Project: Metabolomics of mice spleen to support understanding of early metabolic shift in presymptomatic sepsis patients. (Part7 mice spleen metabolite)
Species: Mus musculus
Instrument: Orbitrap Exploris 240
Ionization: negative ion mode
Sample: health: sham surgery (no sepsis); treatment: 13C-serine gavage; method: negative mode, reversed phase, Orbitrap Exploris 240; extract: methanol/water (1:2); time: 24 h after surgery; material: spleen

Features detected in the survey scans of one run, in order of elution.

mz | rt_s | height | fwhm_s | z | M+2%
326.209 | 399 | 5.2e5 | 3 | 1 | -
292.130 | 399 | 3.6e5 | 3 | - | -
334.123 | 399 | 3.1e5 | 3 | - | -
279.084 | 399 | 2.3e5 | 3 | - | -
440.202 | 399 | 1.7e5 | 3 | - | -
360.196 | 399 | 1.7e5 | 3 | - | -
260.104 | 399 | 1.1e5 | 3 | - | -
474.189 | 399 | 6.9e4 | 2 | - | -
241.119 | 400 | 3.3e5 | 3 | - | -
373.188 | 400 | 3.0e5 | 3 | 1 | -
391.220 | 400 | 2.9e5 | 3 | - | -
441.236 | 400 | 1.2e5 | 3 | - | -
428.288 | 400 | 1.1e5 | 3 | - | -
396.212 | 400 | 1.0e5 | 3 | - | -
159.066 | 400 | 8.5e4 | 4 | - | -
598.271 | 400 | 8.2e4 | 3 | - | -
494.221 | 400 | 7.2e4 | 3 | - | -
464.199 | 400 | 6.8e4 | 3 | - | -
355.112 | 400 | 6.1e4 | 3 | - | -
954.803 | 401 | 1.5e5 | 3 | 3 | -
916.461 | 401 | 1.3e5 | 3 | 3 | -
484.242 | 401 | 1.2e5 | 3 | - | -
508.314 | 401 | 7.5e4 | 3 | - | -
443.288 | 401 | 6.6e4 | 3 | - | -
357.164 | 401 | 2.8e5 | 3 | - | -
368.036 | 401 | 2.0e5 | 3 | - | -
343.096 | 401 | 2.0e5 | 3 | - | -
379.146 | 401 | 9.6e4 | 3 | - | -
333.068 | 401 | 9.4e4 | 3 | - | -
342.088 | 401 | 8.2e4 | 3 | - | -
411.084 | 401 | 6.8e4 | 3 | - | -
437.218 | 401 | 6.3e4 | 3 | - | -
364.188 | 402 | 2.4e5 | 3 | - | -
363.100 | 402 | 1.3e5 | 3 | - | -
330.204 | 402 | 1.2e5 | 3 | - | -
430.006 | 403 | 3.8e5 | 3 | - | -
409.105 | 403 | 2.2e5 | 3 | - | -
432.003 | 403 | 1.3e5 | 3 | - | -
419.977 | 403 | 1.2e5 | 3 | - | -
395.037 | 403 | 1.1e5 | 3 | - | -
421.974 | 403 | 6.6e4 | 3 | - | -
444.196 | 403 | 6.0e4 | 3 | - | -
273.146 | 403 | 5.6e5 | 3 | 1 | -
490.181 | 404 | 1.0e5 | 3 | - | -
316.167 | 405 | 4.7e5 | 3 | - | -
125.873 | 405 | 4.4e5 | 4 | - | -
127.870 | 405 | 2.5e5 | 4 | - | -
405.251 | 405 | 2.2e5 | 4 | 1 | -
121.029 | 405 | 1.7e5 | 3 | - | -
227.104 | 405 | 8.8e4 | 4 | - | -
350.172 | 405 | 6.2e4 | 3 | - | -
243.135 | 405 | 2.6e5 | 3 | - | -
320.162 | 405 | 2.2e5 | 3 | - | -
492.197 | 405 | 1.6e5 | 3 | - | -
414.180 | 405 | 1.4e5 | 3 | - | -
300.136 | 405 | 1.1e5 | 3 | - | -
452.238 | 405 | 1.1e5 | 3 | - | -
357.128 | 405 | 1.1e5 | 2 | - | -
275.105 | 405 | 7.7e4 | 3 | - | -
401.241 | 405 | 7.3e4 | 3 | - | -
374.222 | 405 | 6.8e4 | 3 | - | -
158.082 | 405 | 6.6e4 | 3 | - | -
334.177 | 405 | 6.3e4 | 3 | - | -
402.021 | 406 | 3.2e5 | 3 | 1 | 64
660.279 | 406 | 2.0e5 | 3 | 1 | -
391.149 | 406 | 1.7e5 | 3 | - | -
377.081 | 406 | 1.7e5 | 3 | - | -
644.208 | 406 | 1.1e5 | 3 | - | -
435.056 | 406 | 8.4e4 | 3 | - | -
207.012 | 406 | 8.3e4 | 3 | - | -
376.072 | 406 | 6.2e4 | 3 | - | -
345.143 | 407 | 2.1e5 | 3 | - | -
307.130 | 407 | 1.8e5 | 3 | - | -
399.261 | 407 | 1.2e5 | 4 | 1 | -
372.214 | 407 | 1.1e5 | 3 | - | -
383.230 | 407 | 8.9e4 | 5 | - | -
420.083 | 407 | 8.3e4 | 3 | - | -
580.772 | 407 | 7.9e4 | 4 | - | -
621.339 | 407 | 7.0e4 | 3 | - | -
160.842 | 407 | 3.4e5 | 20 | - | -
126.881 | 407 | 2.7e5 | 35 | - | -
183.848 | 407 | 1.7e5 | 19 | - | -
128.878 | 407 | 1.7e5 | 39 | - | -
344.219 | 407 | 8.0e4 | 3 | - | -
699.356 | 407 | 6.8e4 | 3 | - | -
238.858 | 407 | 6.3e4 | 21 | - | -
178.978 | 408 | 4.1e5 | 56 | - | -
513.255 | 408 | 3.8e5 | 3 | 1 | -
162.839 | 408 | 3.3e5 | 21 | - | -
170.871 | 408 | 2.6e5 | 45 | - | -
435.238 | 408 | 1.9e5 | 3 | - | -
172.868 | 408 | 1.6e5 | 44 | - | -
132.868 | 408 | 1.6e5 | 48 | - | -
462.257 | 408 | 1.3e5 | 3 | - | -
187.861 | 408 | 1.1e5 | 10 | - | -
185.845 | 408 | 1.0e5 | 40 | - | -
164.836 | 408 | 1.0e5 | 20 | - | -
219.845 | 408 | 9.8e4 | 19 | - | -
445.267 | 408 | 8.1e4 | 3 | - | -
189.858 | 408 | 7.0e4 | 10 | - | -
